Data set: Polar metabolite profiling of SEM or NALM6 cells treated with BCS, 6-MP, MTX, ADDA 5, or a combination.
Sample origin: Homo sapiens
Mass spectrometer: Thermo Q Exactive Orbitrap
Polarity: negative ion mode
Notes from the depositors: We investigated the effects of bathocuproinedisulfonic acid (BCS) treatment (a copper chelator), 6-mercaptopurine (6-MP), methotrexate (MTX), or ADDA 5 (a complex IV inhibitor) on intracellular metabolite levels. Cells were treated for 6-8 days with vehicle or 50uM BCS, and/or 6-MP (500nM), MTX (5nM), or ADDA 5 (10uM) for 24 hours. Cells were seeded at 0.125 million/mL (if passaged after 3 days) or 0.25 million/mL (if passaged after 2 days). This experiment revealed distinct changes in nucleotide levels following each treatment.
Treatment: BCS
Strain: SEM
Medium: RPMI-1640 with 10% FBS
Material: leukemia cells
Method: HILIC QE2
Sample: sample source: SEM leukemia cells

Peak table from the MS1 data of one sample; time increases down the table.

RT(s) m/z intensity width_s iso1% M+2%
441 359.063 1.3e5 16 - -
442 201.053 5.0e5 15 - -
442 155.048 4.6e5 16 - -
442 125.026 4.1e5 62 - -
442 406.993 3.6e5 12 25 -
442 317.052 3.3e5 14 - -
442 291.974 2.5e5 25 - -
442 201.089 2.3e5 13 - -
442 315.017 2.2e5 8 - -
442 131.000 2.0e5 13 - -
442 181.063 1.9e5 13 - -
442 245.078 1.8e5 17 - -
442 243.024 1.8e5 9 - -
442 125.004 1.7e5 13 - -
442 192.031 1.5e5 25 - -
442 353.037 1.4e5 11 - -
443 275.980 5.4e5 11 - -
444 231.014 3.4e5 18 - -
444 244.046 3.0e5 13 - -
444 381.040 2.3e5 13 - -
444 113.997 2.1e5 13 - -
444 323.006 2.1e5 12 - -
444 104.036 1.5e5 10 - -
444 314.052 1.3e5 13 - -
445 275.997 2.0e6 15 10 7
445 298.003 8.5e5 13 - -
445 278.013 1.9e6 12 11 -
445 242.029 1.7e6 10 15 -
445 265.056 1.6e6 15 10 -
445 245.039 6.8e5 12 10 -
445 303.036 6.6e5 50 - -
445 151.062 5.8e5 15 - -
445 219.052 3.4e5 19 - -
445 73.029 2.3e5 41 - -
445 154.982 2.3e5 18 - -
445 425.003 1.9e5 13 - -
445 124.042 1.9e5 37 - -
445 287.058 1.7e5 33 - -
445 261.073 1.5e5 28 - -
445 115.001 1.4e5 7 - -
446 343.029 1.8e5 12 - -
447 228.997 2.0e6 10 13 -
447 322.003 1.5e6 13 - -
447 126.906 6.5e5 13 - -
447 405.029 6.1e5 11 17 -
447 152.037 4.3e5 35 - -
447 319.987 3.9e5 13 31 -
447 784.154 2.7e5 13 - -
447 514.030 2.2e5 13 25 -
447 281.028 2.1e5 8 - -
447 212.057 1.9e5 45 - -
447 144.032 1.8e5 43 - -
447 136.042 1.7e5 90 - -
447 245.999 1.4e5 13 - -
448 186.088 3.5e5 13 - -
448 185.058 1.8e5 28 - -
448 244.025 1.8e5 13 - -
448 182.047 1.5e5 34 - -
450 461.075 2.0e6 25 19 5
450 397.042 1.5e6 12 19 -
450 204.088 1.5e5 15 - -
450 391.572 1.5e5 10 - -
450 183.000 1.4e5 18 - -
450 475.071 1.4e5 17 - -
450 158.047 1.4e5 41 - -
450 512.089 1.3e5 12 - -
451 304.036 1.9e6 18 - -
451 460.078 4.9e5 26 - -
451 263.066 4.5e5 26 - -
451 189.092 3.5e5 10 - -
451 170.047 1.8e5 43 - -
451 423.040 1.3e5 10 - -
452 283.264 6.4e5 138 - -
452 297.047 1.8e5 15 - -
452 389.073 1.6e5 25 - -
453 106.024 2.1e6 12 - -
453 293.052 1.3e6 39 14 -
453 107.024 5.4e5 12 - -
453 123.016 5.2e5 48 - -
453 487.095 5.1e5 14 14 -
453 215.020 4.9e5 28 - -
453 105.024 4.5e5 12 - -
453 166.055 3.7e5 47 - -
453 105.023 2.8e5 13 - -
453 261.076 1.7e5 25 - -
453 469.084 1.7e5 18 - -
454 332.063 1.2e5 4 - -
454 153.021 1.2e6 44 - -
454 275.041 8.9e5 31 - -
454 104.992 2.9e5 10 - -
454 143.036 2.6e5 44 - -
454 131.017 2.2e5 15 - -
454 139.053 2.0e5 19 - -
454 105.025 1.5e5 10 - -
456 253.002 3.1e5 9 - -
456 187.073 2.7e5 16 - -
456 164.990 2.5e5 29 - -
456 241.036 1.6e5 25 - -
456 200.057 1.3e5 13 - -
456 101.061 1.2e5 28 - -
